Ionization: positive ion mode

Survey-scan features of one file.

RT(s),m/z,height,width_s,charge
270,542.172,1.2e1,3,-
271,102.021,2.0e1,5,-
271,565.116,4.4e1,8,-
272,332.209,4.1e1,3,-
272,777.033,2.0e1,3,-
272,611.113,3.8e1,5,-
272,169.979,1.4e1,5,-
274,114.972,8.1e0,4,-
274,186.955,3.0e1,4,-
274,112.018,2.0e1,4,-
274,117.934,8.6e0,4,-
275,115.969,1.4e1,9,-
276,128.956,5.4e1,34,-
276,143.044,9.0e0,3,-
276,159.958,6.6e0,5,-
276,110.022,1.5e1,12,-
277,461.744,1.8e1,2,-
278,581.108,2.0e1,3,-
278,111.986,1.6e1,7,-
278,611.125,3.2e1,4,-
279,342.132,5.4e1,4,-
279,559.125,4.3e1,3,-
279,285.122,1.6e1,4,-
280,565.129,2.0e1,6,-
280,526.049,1.5e1,5,-
280,369.101,1.5e1,3,-
280,609.139,3.5e1,4,-
280,171.994,1.0e1,3,-
281,112.962,7.1e0,7,-
281,165.055,5.5e1,3,-
281,374.982,3.5e1,4,-
281,621.193,1.4e1,4,-
281,114.976,1.1e1,5,-
281,155.003,1.1e1,4,-
282,287.117,1.8e1,3,-
282,169.978,1.5e1,3,-
282,100.513,1.2e1,4,-
282,110.022,9.6e0,3,-
282,361.153,9.1e0,5,-
283,130.007,1.5e1,4,-
